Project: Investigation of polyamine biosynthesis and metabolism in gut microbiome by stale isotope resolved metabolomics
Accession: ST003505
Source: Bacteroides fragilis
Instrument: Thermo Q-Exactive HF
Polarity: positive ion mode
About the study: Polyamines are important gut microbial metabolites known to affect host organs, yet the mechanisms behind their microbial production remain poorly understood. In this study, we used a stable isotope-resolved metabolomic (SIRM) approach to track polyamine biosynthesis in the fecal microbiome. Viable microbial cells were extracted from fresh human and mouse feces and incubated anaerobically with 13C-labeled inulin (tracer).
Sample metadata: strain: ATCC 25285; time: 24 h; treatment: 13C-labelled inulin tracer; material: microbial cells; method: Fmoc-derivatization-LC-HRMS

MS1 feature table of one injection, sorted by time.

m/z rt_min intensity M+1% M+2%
262.1633 5.92 1.4e6 - -
467.1928 5.92 9.6e5 25 -
362.1656 5.92 9.2e5 24 -
355.1654 5.92 7.6e5 - -
82.5377 5.93 2.5e6 - -
191.0836 5.93 8.8e5 29 -
664.3753 5.93 8.3e5 35 -
79.0185 5.94 1.9e6 - -
179.5757 5.94 9.6e5 23 -
246.2430 5.95 6.8e6 15 -
391.1653 5.95 1.2e6 - -
381.2174 5.95 9.4e5 30 -
261.1600 5.96 8.2e6 - -
538.2486 5.96 7.0e6 - -
603.2308 5.96 3.6e6 35 -
468.2498 5.96 1.1e6 - -
367.2131 5.97 1.3e6 24 -
88.0237 5.99 1.1e6 - -
472.2908 6.00 3.4e6 28 -
302.2691 6.00 1.6e6 21 -
186.5415 6.00 1.5e6 - -
312.1344 6.00 1.2e6 - -
407.2330 6.00 1.0e6 38 14
290.2691 6.01 2.0e6 18 -
198.0495 6.01 1.2e6 - -
177.5362 6.02 7.8e5 - -
171.1493 6.04 1.5e6 - -
114.0917 6.05 1.4e6 - -
395.2331 6.05 1.2e6 - -
189.0443 6.05 1.0e6 29 -
631.2619 6.06 7.6e5 48 30
262.1052 6.07 1.5e6 - -
272.0894 6.07 1.3e6 - -
422.2440 6.07 8.2e5 31 -
82.5377 6.09 2.7e6 - -
98.5125 6.09 2.1e6 - -
369.1811 6.10 5.1e6 24 -
102.5096 6.10 1.6e6 - -
195.0807 6.10 8.4e5 - -
244.0946 6.10 7.9e5 - -
130.1592 6.13 1.6e6 - -
118.0866 6.13 1.6e6 - -
130.1592 6.19 1.6e6 13 -
295.1444 6.21 3.1e6 20 -
482.2654 6.21 2.5e6 29 7
102.0343 6.22 3.7e6 - -
111.0395 6.22 3.5e6 - -
378.1451 6.22 3.2e6 24 -
82.5377 6.22 2.9e6 - -
130.1593 6.22 1.8e6 12 -
207.9854 6.22 8.4e5 - -
222.9611 6.22 7.9e5 - -
98.5125 6.23 2.2e6 - -
230.2117 6.23 9.7e5 17 -
350.1863 6.23 8.5e5 25 -
106.9924 6.25 1.4e6 - -
336.1655 6.26 1.8e6 - -
313.0896 6.26 1.1e6 16 -
159.0654 6.27 2.4e6 8 -
114.0917 6.27 1.5e6 - -
106.9924 6.29 1.4e6 - -
309.0871 6.30 1.3e6 22 -
102.0343 6.31 3.9e6 - -
111.0395 6.31 3.6e6 - -
102.5096 6.31 1.7e6 - -
114.0917 6.31 1.6e6 - -
130.1592 6.32 1.6e6 - -
94.0456 6.32 1.6e6 - -
316.2849 6.34 1.0e6 22 -
102.0343 6.35 3.8e6 - -
244.2273 6.36 1.2e6 20 -
84.9603 6.39 2.1e6 - -
364.2021 6.40 1.8e6 29 -
430.2493 6.41 2.6e6 32 -
188.0473 6.43 8.4e5 - -
110.0204 6.44 8.9e5 - -
452.1819 6.45 3.3e6 26 6
102.5096 6.45 1.7e6 - -
114.0917 6.45 1.6e6 - -
82.5377 6.48 3.1e6 - -
102.0343 6.50 3.3e6 - -
144.0431 6.50 1.6e6 - -
97.9919 6.50 1.5e6 - -
228.0813 6.51 1.8e6 17 27
113.9640 6.51 1.5e6 - -
88.0237 6.53 9.1e5 - -
435.1749 6.54 1.1e6 - -
245.0811 6.55 4.7e6 15 -
107.0496 6.56 7.8e5 - -
434.1714 6.57 4.2e6 - -
118.0866 6.57 1.7e6 - -
274.0792 6.58 6.5e6 12 -
420.1707 6.58 8.7e5 33 -
569.1026 6.58 8.2e5 28 -
357.0746 6.58 7.8e5 - -
356.0711 6.61 4.2e6 - -
206.0470 6.61 2.3e6 - -
194.5390 6.61 1.5e6 - -
82.5377 6.62 2.8e6 - -
197.0417 6.62 1.0e6 27 -
130.0653 6.63 2.1e6 - -
113.9640 6.63 1.6e6 - -
102.0343 6.66 3.2e6 - -
98.5125 6.66 2.4e6 - -
241.0973 6.66 1.3e6 16 -
144.9823 6.67 5.6e6 - -
125.9865 6.67 4.5e6 - -
161.0503 6.67 3.4e6 - -
244.2273 6.67 2.6e6 14 10
167.0130 6.67 2.1e6 - -
143.9970 6.67 1.8e6 - -
118.0866 6.67 1.7e6 - -
171.0346 6.67 1.6e6 - -
123.0406 6.67 1.4e6 12 18
190.9795 6.67 1.1e6 - -
245.1075 6.67 8.0e5 - -
172.0758 6.71 3.6e6 12 -
247.1232 6.71 2.1e6 - -
130.0653 6.72 3.5e6 - -
399.7131 6.72 1.3e6 - -
276.2808 6.75 1.6e6 - -
79.0185 6.76 2.0e6 - -
205.0392 6.78 1.6e6 21 -
91.0281 6.78 9.7e5 - -
98.5125 6.80 2.3e6 - -
88.0237 6.80 1.4e6 - -
193.5312 6.80 1.2e6 23 -
82.5377 6.81 3.5e6 - -
230.2481 6.81 3.2e6 16 -
354.0555 6.81 8.2e5 - -
348.1346 6.81 8.0e5 - -
84.9603 6.82 2.1e6 - -
94.0456 6.85 1.9e6 - -
479.2291 6.85 1.1e6 - -
219.1745 6.87 1.7e6 20 -
252.0838 6.87 1.2e6 30 -
248.1283 6.88 7.8e6 15 -
362.3266 6.88 7.7e6 24 4
318.2795 6.88 3.3e6 24 -
331.0813 6.88 2.3e6 17 -
334.2953 6.88 1.9e6 21 -
406.3528 6.88 1.1e6 29 -
290.2691 6.89 7.0e6 16 2
102.0343 6.89 4.1e6 - -
218.5628 6.89 3.2e6 25 -
465.2135 6.89 2.9e6 31 9
440.1399 6.89 1.4e6 24 -
381.1446 6.89 9.3e5 29 -
226.1803 6.91 3.8e6 - -
159.0766 6.91 8.3e5 - -
250.1438 6.92 8.6e5 19 -
98.5125 6.93 2.5e6 - -
244.1909 6.93 1.7e6 17 -
447.1666 6.93 1.2e6 29 -
301.0706 6.93 1.0e6 - -
202.0823 6.93 1.0e6 - -
213.0547 6.93 7.7e5 - -
247.5837 6.94 1.2e6 25 -
369.1447 6.95 3.9e6 22 -
272.2585 6.96 1.1e6 21 -
98.5125 6.97 2.3e6 - -
88.0237 6.97 1.3e6 - -
438.2026 6.98 5.0e6 29 -
213.5379 6.98 4.8e6 - -
431.0936 6.98 1.4e6 - -
242.1136 6.98 1.3e6 - -
205.5492 6.98 9.4e5 - -
426.0677 6.98 8.1e5 28 -
238.5783 6.98 7.7e5 - -
480.1714 6.98 7.6e5 - -
250.1122 6.99 1.7e6 13 -
458.0851 6.99 1.4e6 - -
100.0333 6.99 9.1e5 - -
208.0220 7.00 1.1e6 - -
430.0902 7.01 5.9e6 - -
222.5432 7.01 5.7e6 25 -
214.0397 7.01 1.3e6 - -
102.0343 7.02 4.2e6 - -
166.0534 7.02 3.2e6 - -
216.1596 7.02 2.3e6 14 -
407.0948 7.02 1.3e6 44 -
192.0327 7.02 8.0e5 - -
234.0512 7.03 2.1e6 24 -
81.5212 7.03 1.2e6 - -
390.1162 7.05 1.7e6 27 -
410.1037 7.06 9.0e5 - -
452.2182 7.07 6.9e6 28 5
111.0395 7.07 4.9e6 - -
102.0343 7.07 4.5e6 - -
82.5377 7.07 2.8e6 - -
417.1557 7.07 2.3e6 23 -
94.0456 7.07 1.9e6 - -
205.6145 7.07 1.6e6 - -
295.2269 7.07 1.6e6 26 -
256.2636 7.07 1.3e6 22 -
534.1683 7.07 1.2e6 72 -
302.2691 7.07 1.2e6 25 -
541.1630 7.07 1.1e6 80 -
139.4973 7.07 9.6e5 - -
234.0914 7.07 8.4e5 - -
412.1868 7.10 2.7e6 28 -
195.1381 7.10 9.3e5 - -
163.0391 7.11 6.2e6 11 -
132.0657 7.11 1.4e6 - -
245.5863 7.11 8.8e5 - -
98.5125 7.12 2.6e6 - -
244.0864 7.13 3.2e6 32 -
256.1293 7.13 1.4e6 - -
365.1189 7.13 8.6e5 - -
304.8728 7.13 8.3e5 - -
410.1982 7.13 7.8e5 - -
228.2324 7.14 3.1e6 17 7
79.0185 7.14 2.9e6 - -
675.7321 7.14 1.8e6 68 -
466.1978 7.14 1.3e6 - -
254.5915 7.14 1.1e6 - -
139.1119 7.14 8.5e5 - -
212.1031 7.15 3.9e6 - -
88.0237 7.15 1.4e6 - -
186.1239 7.15 1.4e6 - -
232.5784 7.16 2.3e6 - -
468.1713 7.16 2.3e6 28 -
694.2129 7.17 8.8e5 - -
676.2327 7.18 2.0e6 41 -
686.2677 7.18 9.7e5 - -
354.1337 7.19 3.2e6 23 -
132.0657 7.19 2.1e6 - -
551.1980 7.19 1.2e6 76 -
349.1101 7.19 1.2e6 - -
217.0573 7.19 1.1e6 24 -
176.0555 7.19 8.7e5 - -
691.2392 7.19 7.6e5 98 -
364.1156 7.20 4.0e6 63 -
548.1426 7.20 1.9e6 - -
339.6171 7.20 1.4e6 66 -
226.0626 7.20 1.4e6 25 -
332.3160 7.20 9.1e5 - -
530.2400 7.20 8.7e5 - -
244.2637 7.21 3.7e6 19 -
82.5377 7.21 2.8e6 - -
464.2182 7.21 1.2e6 - -
678.2391 7.22 6.0e6 43 -
348.6092 7.22 2.9e6 - -
675.2307 7.22 2.2e6 - -
402.1564 7.22 1.9e6 31 12
355.5918 7.22 1.1e6 - -
452.2545 7.23 5.7e6 34 14
81.5212 7.23 1.3e6 - -
474.2366 7.23 9.0e5 - -
111.0395 7.25 4.1e6 - -
102.0343 7.25 3.9e6 - -
101.0795 7.25 1.8e6 - -
304.2847 7.25 1.0e6 - -
130.0081 7.26 7.3e6 - -
255.0765 7.26 1.7e6 - -
680.2449 7.26 1.7e6 - -
259.5838 7.26 1.5e6 - -
336.2605 7.26 9.4e5 - -
480.2132 7.27 5.9e6 30 6
88.0237 7.27 1.4e6 - -
242.2480 7.28 1.0e6 16 -
184.0521 7.29 9.4e5 - -
195.5601 7.30 2.3e6 21 -
502.6720 7.30 9.8e5 81 -
431.1717 7.31 6.3e6 28 5
375.1090 7.31 3.1e6 - -
356.1971 7.31 1.2e6 23 -
210.1028 7.31 8.3e5 21 -
204.0496 7.33 2.1e6 - -
371.1185 7.33 1.7e6 21 -
367.1655 7.33 7.8e5 27 -
398.0818 7.34 2.1e6 - -
333.1211 7.34 2.0e6 19 -
398.1804 7.34 1.5e6 - -
89.0715 7.34 1.4e6 - -
328.1544 7.34 8.6e5 34 -
106.0503 7.35 2.2e6 - -
328.1181 7.35 1.9e6 18 -
150.0399 7.35 9.4e5 - -
370.0868 7.36 1.4e6 - -
88.0237 7.36 1.1e6 - -
192.5416 7.37 1.0e6 - -
558.2062 7.37 7.8e5 65 -
240.0880 7.38 1.2e6 - -
372.1808 7.38 1.2e6 27 -
394.1366 7.38 8.6e5 48 -
383.1967 7.39 2.5e6 25 -
331.1443 7.39 1.5e6 27 -
213.0548 7.39 1.4e6 - -
451.1866 7.39 8.4e5 - -
226.1188 7.40 6.9e6 10 -
251.0942 7.40 6.2e6 33 -
482.1869 7.40 3.5e6 28 -
444.1896 7.40 1.6e6 26 -
110.0204 7.40 1.4e6 - -
183.1130 7.40 9.0e5 - -
239.5862 7.41 3.9e6 - -
200.1395 7.41 1.8e6 12 -
320.2586 7.41 1.3e6 29 21
255.2068 7.41 8.2e5 - -
243.1056 7.42 8.0e5 32 -
104.5074 7.42 7.9e5 - -
100.0398 7.43 1.3e6 - -
355.1282 7.43 1.2e6 20 -
389.1895 7.43 1.2e6 19 -
344.1317 7.44 6.8e6 20 7
118.0866 7.44 1.9e6 - -
325.1548 7.44 1.9e6 22 -
97.9918 7.44 1.8e6 - -
101.0795 7.44 1.8e6 - -
366.1136 7.44 1.4e6 - -
353.2475 7.44 1.2e6 - -
389.2688 7.44 9.1e5 26 -
175.1079 7.44 8.0e5 - -
236.1413 7.45 1.2e6 - -
523.1980 7.45 8.6e5 - -
102.0343 7.47 4.5e6 - -
376.1635 7.47 3.4e6 21 -
319.1441 7.47 1.5e6 20 -
218.0652 7.47 1.2e6 - -
276.2720 7.47 7.6e5 28 -
284.2585 7.48 1.0e6 - -
316.2848 7.49 6.2e6 23 21
158.0926 7.50 5.3e6 - -
115.0869 7.50 1.7e6 - -
484.7149 7.50 9.6e5 - -
159.0766 7.50 8.3e5 - -
88.0237 7.51 1.3e6 - -
227.0704 7.51 7.7e5 28 -
439.1454 7.51 7.6e5 38 -
201.0870 7.52 8.4e5 - -
130.0081 7.53 6.7e6 - -
82.5377 7.53 3.1e6 - -
337.1547 7.53 2.0e6 - -
113.9640 7.53 1.8e6 - -
102.5096 7.53 1.8e6 - -
103.5080 7.53 1.2e6 - -
670.2724 7.53 1.2e6 53 22
579.2815 7.53 9.1e5 38 -
205.5731 7.53 7.8e5 - -
514.2339 7.54 7.6e6 35 7
318.1450 7.54 1.0e6 - -
258.2793 7.55 1.7e6 18 -
590.3015 7.56 6.8e6 45 10
276.5940 7.56 3.2e6 35 -
574.2130 7.56 9.4e5 45 -
125.9865 7.58 3.4e6 - -
145.0354 7.58 1.3e6 - -
98.5125 7.59 3.3e6 - -
137.0459 7.59 2.9e6 6 -
390.3578 7.59 2.4e6 28 -
113.9640 7.59 1.9e6 - -
89.0796 7.59 8.3e5 - -
88.0237 7.60 1.2e6 - -
511.7536 7.60 7.7e5 - -
457.1871 7.62 5.0e6 30 -
315.1240 7.62 3.7e6 20 -
718.3056 7.63 4.0e6 50 16
735.3208 7.64 3.4e6 53 19
420.1554 7.65 9.3e5 - -
130.0081 7.66 5.6e6 - -
102.0135 7.66 5.0e6 - -
318.3004 7.66 2.9e6 24 -
149.0235 7.66 1.9e6 - -
82.5377 7.67 2.7e6 - -
154.9903 7.67 1.4e6 - -
108.5368 7.67 9.4e5 - -
199.5493 7.68 1.6e6 - -
88.0237 7.68 1.6e6 - -
220.0625 7.69 2.1e6 29 -
208.5546 7.69 1.2e6 - -
211.0572 7.70 3.3e6 - -
252.5939 7.70 2.4e6 34 -
508.2025 7.70 2.0e6 31 -
238.1261 7.70 1.9e6 13 -
171.0917 7.70 1.8e6 - -
284.8769 7.70 8.9e5 - -
287.6809 7.70 8.3e5 - -
627.4004 7.71 1.6e6 - -
414.1516 7.71 1.1e6 44 -
264.1019 7.72 4.8e6 28 -
602.3013 7.72 4.3e6 46 12
733.4897 7.72 3.9e6 47 -
256.2635 7.72 2.8e6 - -
412.0971 7.72 2.6e6 28 -
628.4033 7.72 1.1e6 48 -
361.1069 7.72 8.2e5 39 -
120.0658 7.73 4.9e6 5 -
342.1338 7.73 4.9e6 25 -
164.0554 7.73 1.8e6 - -
384.1020 7.73 1.6e6 - -
344.1074 7.74 2.8e6 21 -
179.5518 7.74 1.7e6 - -
569.3950 7.75 4.0e6 44 -
735.4960 7.75 1.3e6 - -
649.2128 7.75 1.1e6 - -
312.2896 7.75 9.3e5 - -
326.0967 7.75 7.9e5 - -
191.0598 7.76 7.3e6 22 -
111.0394 7.76 5.7e6 - -
